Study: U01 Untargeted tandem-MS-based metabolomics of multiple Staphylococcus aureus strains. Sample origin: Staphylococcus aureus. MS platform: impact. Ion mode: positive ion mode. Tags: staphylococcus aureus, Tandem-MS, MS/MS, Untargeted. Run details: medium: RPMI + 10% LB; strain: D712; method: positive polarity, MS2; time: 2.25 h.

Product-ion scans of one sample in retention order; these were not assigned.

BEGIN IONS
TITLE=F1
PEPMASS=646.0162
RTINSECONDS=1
644.012 100
239.053 9
314.871 8
474.900 7
394.007 6
592.973 5
433.804 5
END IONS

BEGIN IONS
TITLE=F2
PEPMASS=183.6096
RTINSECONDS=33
110.072 100
93.044 24
136.078 10
111.076 9
119.051 8
116.076 7
83.058 6
95.062 6
147.043 5
84.070 4
91.054 4
156.081 4
86.094 3
162.101 3
120.081 3
84.082 3
149.063 3
166.061 3
82.055 3
123.041 3
117.057 2
136.052 2
END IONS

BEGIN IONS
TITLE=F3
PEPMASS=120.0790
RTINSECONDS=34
103.055 100
91.055 51
120.082 25
104.058 17
77.039 13
118.066 10
102.045 8
92.058 7
93.068 5
105.045 3
102.087 3
116.050 3
END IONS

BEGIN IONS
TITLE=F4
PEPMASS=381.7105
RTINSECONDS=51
136.074 100
129.100 51
215.143 46
120.073 35
181.096 23
165.103 21
119.046 21
240.135 19
147.044 18
239.155 18
276.142 13
130.050 13
128.080 12
137.078 12
186.097 11
110.071 11
91.049 11
276.115 10
195.081 10
211.118 9
84.041 8
241.136 7
END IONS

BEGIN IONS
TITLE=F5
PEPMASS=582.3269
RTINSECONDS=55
129.101 100
215.138 56
582.329 55
240.132 25
343.234 11
351.168 9
84.081 9
465.239 8
240.102 7
130.105 7
216.140 7
368.191 7
129.066 7
241.137 4
212.106 4
195.109 4
565.295 3
169.133 3
226.157 3
181.132 3
344.233 3
239.152 3
END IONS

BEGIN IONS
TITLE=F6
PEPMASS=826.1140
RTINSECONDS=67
622.020 100
188.072 42
205.101 14
623.024 13
189.076 6
146.055 3
END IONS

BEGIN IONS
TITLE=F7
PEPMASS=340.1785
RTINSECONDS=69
110.070 100
288.116 56
155.092 54
266.118 48
323.143 44
249.093 42
305.133 42
130.051 21
221.096 19
227.109 16
147.075 16
248.104 15
227.090 13
287.123 12
260.113 11
306.114 10
267.137 10
244.131 10
120.076 9
176.082 9
168.081 9
289.106 9
END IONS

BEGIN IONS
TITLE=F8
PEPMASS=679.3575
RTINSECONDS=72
436.230 100
266.125 81
244.132 63
437.239 42
323.149 40
408.226 40
249.102 31
110.070 29
305.149 26
155.089 22
186.086 20
324.153 18
288.112 14
267.133 14
147.075 12
299.181 12
324.121 11
271.188 10
436.159 9
409.218 9
155.127 9
289.117 9
END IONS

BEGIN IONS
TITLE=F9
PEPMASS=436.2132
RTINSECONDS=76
436.219 100
308.162 65
391.203 42
211.108 25
419.187 15
419.212 14
392.211 13
266.116 11
309.164 8
420.199 6
290.145 5
151.063 4
138.057 4
136.072 3
391.115 3
138.077 3
377.195 3
222.102 3
390.221 3
262.154 3
244.141 3
419.125 3
END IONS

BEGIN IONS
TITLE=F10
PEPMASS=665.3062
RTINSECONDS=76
217.081 100
622.030 99
415.148 46
189.085 35
346.127 26
433.155 26
173.127 21
199.069 15
546.248 14
623.046 13
528.237 13
190.086 11
416.156 11
328.112 11
529.196 8
518.254 8
540.010 8
233.148 8
201.125 7
312.154 7
286.101 7
218.082 6
END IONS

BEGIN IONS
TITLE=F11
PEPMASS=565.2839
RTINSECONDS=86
331.162 100
185.092 52
234.109 38
332.163 27
157.095 26
207.114 21
242.113 19
224.102 16
313.147 16
136.074 14
186.089 13
236.120 9
226.111 9
235.105 8
244.095 8
515.160 8
453.205 7
348.152 7
333.156 7
331.205 7
314.152 6
120.078 6
END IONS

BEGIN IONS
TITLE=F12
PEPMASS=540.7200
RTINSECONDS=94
201.122 100
147.076 36
262.105 21
156.099 20
185.050 16
199.070 14
229.117 14
86.098 13
328.115 13
228.101 12
286.102 12
217.078 12
256.090 11
202.127 10
203.095 10
130.050 10
133.060 10
397.128 9
183.114 9
171.066 9
240.128 9
244.086 9
END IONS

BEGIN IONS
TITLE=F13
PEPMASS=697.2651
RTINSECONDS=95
697.270 100
622.029 40
453.199 33
568.222 24
623.051 11
679.264 9
650.743 8
381.137 8
349.092 7
216.123 7
156.084 7
498.091 7
183.156 7
229.151 7
177.067 6
477.993 6
204.090 6
242.150 6
469.203 6
267.057 6
244.135 6
680.290 6
END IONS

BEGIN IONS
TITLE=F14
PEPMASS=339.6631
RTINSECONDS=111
235.082 100
304.104 44
190.063 21
322.111 18
180.075 17
189.074 16
294.117 15
110.069 13
305.110 9
217.070 8
130.047 8
167.051 8
236.079 7
193.070 6
171.069 6
266.129 6
218.047 6
165.079 6
155.091 6
168.026 5
191.057 5
323.125 5
END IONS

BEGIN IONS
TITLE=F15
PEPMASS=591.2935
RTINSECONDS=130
223.155 100
332.143 97
376.190 34
424.720 33
110.071 33
251.153 30
333.149 28
425.220 25
361.196 24
591.296 24
411.717 23
157.097 23
185.092 22
240.130 20
235.095 20
227.103 19
217.079 18
501.235 18
178.128 17
369.178 17
148.060 16
379.205 15
END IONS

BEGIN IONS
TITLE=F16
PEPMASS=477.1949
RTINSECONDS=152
378.127 100
237.122 41
251.082 33
379.127 31
263.054 21
281.075 20
360.112 13
129.104 13
235.096 11
251.144 11
235.066 10
203.086 10
217.073 9
110.072 9
216.099 9
244.091 8
167.088 8
245.068 8
81.051 8
156.071 7
86.094 7
199.048 7
END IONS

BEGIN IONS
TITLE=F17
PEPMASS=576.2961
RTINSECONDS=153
217.118 100
314.170 99
266.121 50
363.178 43
235.118 38
110.072 27
155.094 24
428.202 22
315.154 19
249.099 18
259.132 18
218.119 16
500.230 14
331.152 12
419.708 11
183.147 11
573.319 11
391.163 10
120.080 9
126.054 9
267.128 8
195.105 8
END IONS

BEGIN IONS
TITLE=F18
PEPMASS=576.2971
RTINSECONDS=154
314.171 100
217.120 87
235.117 47
363.173 44
266.124 42
315.167 32
110.073 20
155.093 19
428.215 17
573.307 16
500.223 15
218.124 14
259.132 12
226.116 11
419.729 11
576.289 11
249.099 10
331.161 9
245.126 9
420.230 9
391.169 9
236.115 8
END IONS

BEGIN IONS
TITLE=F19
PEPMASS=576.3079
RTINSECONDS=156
217.115 100
314.169 90
266.121 40
235.117 39
363.175 36
315.164 30
110.069 23
155.091 16
428.210 15
218.124 15
500.230 15
573.312 13
259.130 12
249.096 12
419.713 12
405.717 10
331.162 9
101.069 8
183.147 8
267.121 7
245.129 7
195.114 6
END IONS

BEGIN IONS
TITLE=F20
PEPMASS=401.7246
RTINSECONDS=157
244.129 100
136.072 79
147.075 74
129.100 64
130.047 63
299.205 62
233.128 56
181.132 51
281.199 47
227.101 47
183.145 33
261.124 31
247.142 30
182.128 27
84.081 26
183.114 25
155.116 25
200.135 24
202.121 20
245.131 18
271.215 18
197.127 17
END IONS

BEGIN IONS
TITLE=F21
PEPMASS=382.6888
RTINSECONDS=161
110.073 100
266.126 90
155.093 51
235.120 36
363.178 34
244.167 32
249.094 27
259.136 21
217.124 20
345.167 17
207.126 17
183.147 15
237.130 14
195.077 14
101.071 13
196.065 13
166.059 12
221.102 12
245.149 11
315.148 11
252.141 11
178.052 10
END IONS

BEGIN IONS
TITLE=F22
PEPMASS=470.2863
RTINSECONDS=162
169.133 100
155.089 59
183.146 43
211.158 38
357.210 34
260.154 33
197.122 32
302.173 32
211.130 28
147.080 26
254.141 24
339.234 24
268.152 22
359.198 21
226.158 20
127.073 20
147.055 16
205.124 15
127.098 14
226.181 14
130.050 13
184.145 11
END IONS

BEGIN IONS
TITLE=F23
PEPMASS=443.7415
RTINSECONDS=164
235.120 100
217.119 80
363.181 54
314.168 34
166.063 24
266.126 19
236.124 17
391.169 14
364.180 14
218.123 13
110.071 13
328.193 13
136.073 12
252.150 11
208.108 11
199.102 11
201.125 10
183.146 9
296.161 9
227.100 9
215.135 9
392.187 8
END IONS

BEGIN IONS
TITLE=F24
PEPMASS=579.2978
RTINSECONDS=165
217.118 100
314.171 37
363.186 15
235.119 15
579.290 14
266.125 13
226.123 12
469.206 10
315.164 9
209.096 7
405.719 7
199.110 7
218.125 6
231.097 6
519.259 6
244.126 5
456.748 5
155.086 5
129.107 5
354.183 5
337.152 5
167.117 4
END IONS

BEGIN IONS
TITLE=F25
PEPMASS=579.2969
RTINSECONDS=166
217.119 100
314.173 22
218.123 11
469.205 10
337.151 10
354.182 8
363.177 8
235.116 8
266.124 8
315.176 7
579.302 7
209.090 7
155.095 6
226.119 5
231.097 5
244.127 5
110.070 5
456.743 4
500.234 4
505.271 4
355.165 4
195.110 4
END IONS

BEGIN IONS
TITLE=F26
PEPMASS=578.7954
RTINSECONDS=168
217.117 100
314.169 43
363.172 16
235.118 16
337.150 13
226.118 13
218.122 13
155.092 11
244.127 9
266.123 9
469.208 8
209.091 8
315.150 7
315.173 7
429.218 7
578.801 6
243.144 6
236.123 6
331.162 6
354.173 6
249.094 5
203.101 5
END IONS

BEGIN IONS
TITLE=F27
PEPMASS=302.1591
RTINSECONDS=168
136.074 100
169.130 64
197.125 44
233.127 39
130.051 39
188.066 36
227.102 33
147.076 26
244.121 25
146.062 23
126.057 23
107.047 19
84.083 18
132.076 15
215.119 15
159.088 12
98.057 11
129.100 10
127.086 10
261.121 9
234.130 9
170.145 9
END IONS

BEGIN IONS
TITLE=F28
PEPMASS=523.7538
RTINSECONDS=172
217.117 100
110.071 85
394.160 75
227.112 45
245.113 39
314.172 29
436.185 28
376.150 27
129.101 25
348.153 23
201.122 18
244.093 16
244.126 16
229.122 15
395.165 14
231.096 13
247.104 13
129.068 12
133.059 11
259.093 11
246.123 11
218.125 10
END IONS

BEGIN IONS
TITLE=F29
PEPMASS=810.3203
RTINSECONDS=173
219.075 100
376.114 82
247.073 55
546.178 46
693.236 44
229.115 43
675.239 39
171.074 38
231.101 38
300.123 33
348.171 30
282.105 29
435.194 23
676.236 22
657.199 21
248.076 21
445.139 21
399.196 20
807.322 20
318.127 19
429.163 19
303.099 18
END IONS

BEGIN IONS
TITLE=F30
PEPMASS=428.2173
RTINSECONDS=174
269.107 100
110.072 75
397.166 54
380.170 47
217.117 38
266.124 37
363.181 33
235.118 29
166.060 26
207.126 24
302.147 24
155.091 22
252.081 21
324.658 20
241.115 20
183.150 18
101.073 17
196.089 15
380.677 15
259.139 15
314.660 14
84.042 14
END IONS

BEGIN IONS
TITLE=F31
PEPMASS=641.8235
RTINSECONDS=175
314.171 100
217.118 63
363.169 30
397.164 27
269.102 24
315.167 20
235.125 20
380.160 19
641.827 13
631.273 12
241.111 11
166.060 10
218.132 9
573.349 9
471.221 9
252.090 9
110.064 8
398.178 8
266.115 8
573.295 7
485.732 7
391.179 7
END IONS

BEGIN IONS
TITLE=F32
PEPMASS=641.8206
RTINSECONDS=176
314.171 100
217.116 86
269.112 32
380.176 28
397.165 25
363.171 24
218.123 18
315.181 16
195.110 15
235.118 13
244.137 13
474.228 13
302.153 12
428.698 11
315.150 11
381.160 10
380.687 10
339.202 10
573.297 9
391.163 9
471.214 9
110.072 9
END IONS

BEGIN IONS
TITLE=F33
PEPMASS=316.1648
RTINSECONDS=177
272.135 100
200.152 35
183.123 34
213.088 32
273.137 21
255.106 21
195.075 18
112.086 17
227.114 16
157.106 10
185.092 9
141.102 9
140.080 7
229.157 6
175.122 6
201.147 6
212.104 5
298.139 5
153.065 5
256.122 5
115.085 4
104.051 4
END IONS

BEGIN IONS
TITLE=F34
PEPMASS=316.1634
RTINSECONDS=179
272.131 100
183.125 38
200.146 35
213.086 26
112.086 19
273.134 16
227.113 15
255.106 13
195.075 13
157.105 9
140.084 8
115.088 7
212.100 6
141.109 6
184.120 6
298.150 6
201.158 5
229.146 5
214.090 5
185.088 5
230.108 4
153.061 4
END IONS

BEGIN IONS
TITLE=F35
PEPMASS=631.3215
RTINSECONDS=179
244.128 100
631.328 70
245.135 12
227.104 12
229.150 10
391.200 9
272.132 9
387.207 8
255.106 7
147.079 7
614.300 6
518.233 6
240.137 6
369.189 6
217.116 5
484.255 5
129.096 5
222.127 5
314.175 4
337.191 4
199.103 4
213.089 4
END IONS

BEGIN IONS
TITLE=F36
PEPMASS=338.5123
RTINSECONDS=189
110.070 100
244.164 43
147.109 34
130.088 24
136.075 21
129.099 20
120.080 18
266.154 18
226.151 18
143.119 17
111.073 16
248.150 15
244.131 14
233.128 13
313.185 13
130.052 13
139.121 12
166.106 11
240.127 11
186.130 11
181.129 10
203.117 10
END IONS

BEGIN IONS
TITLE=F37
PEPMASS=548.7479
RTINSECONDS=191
229.152 100
241.082 37
213.084 37
217.081 36
226.080 28
369.142 27
245.078 25
244.090 24
159.090 23
240.093 23
244.132 21
183.148 21
156.074 20
243.111 20
215.134 20
258.108 19
337.112 18
195.074 17
170.056 17
183.112 17
235.118 17
484.186 16
END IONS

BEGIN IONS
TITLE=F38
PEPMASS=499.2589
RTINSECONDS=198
474.203 100
217.117 99
314.171 58
346.148 54
363.176 48
446.211 32
191.079 22
475.204 21
266.122 18
110.070 17
181.096 16
318.153 11
347.148 11
364.175 11
209.091 9
218.122 9
447.207 8
296.158 8
315.162 8
155.091 8
183.145 7
476.216 7
END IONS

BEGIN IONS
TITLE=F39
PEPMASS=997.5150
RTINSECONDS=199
997.518 100
684.351 62
474.210 40
685.345 26
314.171 17
656.357 12
475.214 9
571.260 9
446.207 8
346.149 8
363.176 7
524.313 7
686.359 4
476.263 3
315.176 3
266.125 3
476.215 3
657.336 2
572.280 2
652.375 2
781.396 2
364.175 2
END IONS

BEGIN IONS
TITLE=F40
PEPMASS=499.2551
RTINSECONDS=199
474.201 100
217.115 99
346.150 54
363.175 50
314.167 45
446.213 33
191.081 29
475.205 20
110.073 18
266.131 18
364.174 15
181.098 15
209.088 11
155.088 10
447.220 10
347.151 10
315.167 9
218.111 9
328.672 9
318.162 8
300.144 7
199.104 6
END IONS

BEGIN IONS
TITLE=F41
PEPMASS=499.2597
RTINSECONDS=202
217.117 100
314.175 93
474.209 89
346.150 77
363.181 63
446.219 39
129.104 32
110.068 32
364.181 30
475.197 28
215.135 26
181.100 24
266.126 23
155.088 22
218.118 22
240.137 19
387.198 19
197.121 18
302.174 17
191.080 16
183.148 15
201.131 15
END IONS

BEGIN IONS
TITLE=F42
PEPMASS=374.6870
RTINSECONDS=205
244.165 100
167.080 95
185.092 44
147.111 39
217.133 37
233.098 20
130.086 18
129.099 17
226.153 17
120.081 15
245.129 13
122.059 13
245.169 12
140.069 8
104.051 8
168.080 7
218.136 7
209.128 5
84.081 5
84.045 5
195.075 4
186.092 4
END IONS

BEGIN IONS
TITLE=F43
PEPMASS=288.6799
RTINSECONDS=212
110.070 100
178.133 56
223.158 47
116.069 22
251.156 11
179.140 7
95.059 7
93.042 6
206.127 5
224.158 5
221.146 3
111.078 3
181.106 3
156.078 3
86.093 2
139.084 2
184.156 2
138.061 2
82.061 2
234.124 2
166.062 2
183.160 2
END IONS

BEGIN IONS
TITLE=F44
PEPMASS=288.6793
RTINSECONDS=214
110.071 100
178.134 55
223.159 34
116.070 19
111.074 8
206.132 7
251.141 5
224.160 5
181.111 4
95.060 4
83.062 4
138.065 3
179.136 3
93.044 3
END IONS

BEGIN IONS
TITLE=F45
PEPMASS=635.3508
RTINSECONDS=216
314.177 100
314.204 90
217.125 54
315.180 19
315.151 17
296.163 11
419.278 9
427.288 8
195.120 8
229.156 8
199.114 7
391.268 7
211.144 7
218.124 7
391.206 6
183.125 6
209.108 5
427.234 5
617.299 5
428.245 5
126.054 5
391.235 5
END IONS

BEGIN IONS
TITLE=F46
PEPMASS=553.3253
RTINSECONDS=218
229.157 100
212.105 44
325.190 18
440.255 16
211.149 15
309.151 15
184.111 13
230.158 12
326.179 10
183.152 10
343.201 10
267.139 8
167.082 7
308.168 7
195.084 7
213.107 6
441.262 5
307.181 4
239.143 4
310.153 4
264.142 4
423.216 3
END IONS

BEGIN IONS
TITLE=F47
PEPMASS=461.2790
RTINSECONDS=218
229.155 100
263.138 49
157.100 35
223.151 32
230.157 26
360.193 25
251.151 25
110.072 20
197.128 17
361.198 16
264.142 13
205.108 13
178.137 12
169.135 11
183.152 10
461.273 9
348.186 8
201.125 7
224.155 7
195.115 7
159.095 6
206.130 6
END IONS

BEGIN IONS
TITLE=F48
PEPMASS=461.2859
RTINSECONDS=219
263.137 100
223.155 80
229.152 59
360.185 56
110.069 47
251.147 41
169.131 30
178.129 26
264.134 24
361.190 21
157.099 19
183.145 18
205.095 13
197.139 12
195.117 12
126.056 11
348.200 10
245.119 9
179.138 9
211.138 9
235.108 8
217.131 7
END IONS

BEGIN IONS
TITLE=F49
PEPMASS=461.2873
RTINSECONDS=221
263.135 100
360.191 73
110.072 53
229.155 52
223.154 49
361.191 45
251.147 35
264.143 29
169.137 22
197.121 22
201.124 17
183.146 17
244.138 16
110.053 16
157.095 15
348.184 15
230.156 14
178.134 14
226.121 14
224.149 13
120.082 12
136.069 12
END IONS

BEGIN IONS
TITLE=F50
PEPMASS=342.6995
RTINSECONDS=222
215.142 100
243.140 74
86.098 31
213.094 30
102.054 17
230.117 15
216.144 12
244.152 11
197.129 11
170.114 6
185.162 6
183.150 6
211.134 5
120.085 5
133.066 5
217.162 4
129.102 4
185.076 4
244.100 4
340.172 3
208.079 3
155.106 3
END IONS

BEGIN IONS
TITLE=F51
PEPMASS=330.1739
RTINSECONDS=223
217.133 100
245.123 92
120.082 47
143.125 32
141.100 31
171.114 29
169.092 29
227.105 27
148.079 24
169.118 23
197.119 22
225.103 21
218.139 17
268.174 16
110.078 16
130.049 15
233.142 15
246.116 14
179.093 14
102.063 14
148.060 14
116.063 13
END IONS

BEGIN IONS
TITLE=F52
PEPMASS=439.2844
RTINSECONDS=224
229.154 100
326.208 63
183.148 17
230.157 13
211.145 12
327.210 9
126.052 6
98.064 5
195.113 5
184.144 3
213.123 2
308.195 2
86.096 2
END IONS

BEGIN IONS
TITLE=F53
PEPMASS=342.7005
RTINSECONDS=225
215.135 100
243.133 95
213.089 29
86.101 21
244.134 18
216.147 13
197.124 12
230.116 10
110.070 9
183.147 9
140.134 6
185.167 6
170.122 6
229.154 6
267.087 6
120.089 5
217.132 5
231.109 5
118.061 5
84.039 5
198.096 4
211.150 4
END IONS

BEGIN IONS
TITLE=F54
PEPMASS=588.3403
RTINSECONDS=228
183.148 100
263.153 100
197.126 48
235.153 39
326.168 37
211.145 36
169.135 35
215.139 30
209.095 28
166.087 24
558.010 22
244.118 21
473.280 20
181.090 17
199.111 17
229.153 17
122.069 16
264.153 15
213.089 14
243.136 14
230.094 14
245.097 14
END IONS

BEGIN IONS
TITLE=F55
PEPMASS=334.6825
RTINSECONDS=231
201.127 100
167.085 51
156.105 46
229.158 37
212.106 35
184.109 26
309.149 24
125.072 19
195.080 19
141.102 17
239.141 17
202.130 12
86.099 11
183.150 10
264.136 7
166.090 7
183.118 7
150.057 7
168.069 6
157.106 6
267.141 6
310.154 5
END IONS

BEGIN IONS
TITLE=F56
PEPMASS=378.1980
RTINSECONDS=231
229.155 100
167.083 98
212.108 82
157.053 53
184.111 48
309.152 48
175.071 31
195.075 29
203.069 23
201.121 22
86.094 22
125.073 21
115.048 21
300.115 20
267.124 18
230.156 17
239.153 17
183.141 15
308.164 14
298.137 13
213.091 13
120.082 12
END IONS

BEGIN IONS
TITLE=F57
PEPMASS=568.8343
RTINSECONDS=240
230.112 100
226.117 48
468.242 35
213.086 23
339.200 22
231.113 11
129.100 10
198.124 9
469.244 9
243.135 8
133.059 8
227.120 6
340.201 5
553.328 5
183.149 4
440.253 4
115.086 4
356.218 3
228.167 3
371.191 3
197.128 3
214.153 3
END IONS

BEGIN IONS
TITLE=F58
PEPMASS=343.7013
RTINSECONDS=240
214.131 100
169.106 81
186.133 68
197.103 50
112.087 43
229.155 39
155.084 32
154.095 22
127.082 21
157.106 21
217.129 20
311.175 20
215.129 18
310.207 16
120.080 12
274.151 10
110.064 10
152.081 10
113.067 10
187.135 9
218.132 9
225.097 9
END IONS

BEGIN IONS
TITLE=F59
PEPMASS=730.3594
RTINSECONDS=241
244.164 100
730.364 86
217.130 26
340.132 18
226.154 17
488.286 13
245.167 12
147.111 10
129.101 7
391.230 5
459.212 4
489.288 4
218.135 4
341.134 3
227.150 3
487.191 3
243.079 2
257.097 2
312.132 2
130.085 2
END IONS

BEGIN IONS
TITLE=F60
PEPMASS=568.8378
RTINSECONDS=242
230.114 100
226.119 46
468.248 28
339.202 22
213.087 19
231.117 12
129.100 8
198.122 8
469.251 8
133.060 7
227.120 6
243.134 5
340.208 4
440.245 4
115.085 4
553.340 4
451.222 3
371.192 3
311.208 3
197.129 3
356.231 3
183.149 2
END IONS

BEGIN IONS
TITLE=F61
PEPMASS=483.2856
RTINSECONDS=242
215.136 100
183.148 29
308.199 18
211.144 16
391.227 13
216.143 13
409.243 12
426.269 12
195.110 11
312.197 11
421.290 8
155.080 8
230.113 8
294.176 8
212.142 7
126.052 7
316.190 6
337.214 6
119.072 5
325.184 5
268.151 5
199.104 5
END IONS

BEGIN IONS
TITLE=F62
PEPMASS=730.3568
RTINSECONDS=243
244.164 100
730.347 88
217.133 26
340.131 19
226.153 16
245.167 13
488.278 12
147.113 10
129.102 7
245.128 5
459.204 4
218.136 4
489.291 4
391.229 4
341.132 3
227.152 3
487.202 2
312.138 2
167.083 2
END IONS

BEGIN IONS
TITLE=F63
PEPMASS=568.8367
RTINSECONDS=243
230.112 100
226.118 47
468.245 33
339.202 22
213.085 20
231.118 12
243.135 8
198.123 8
227.122 7
129.100 7
469.245 6
553.345 5
133.057 5
186.124 4
371.190 4
340.203 4
284.124 4
197.126 4
440.247 4
183.151 4
115.084 4
356.227 4
END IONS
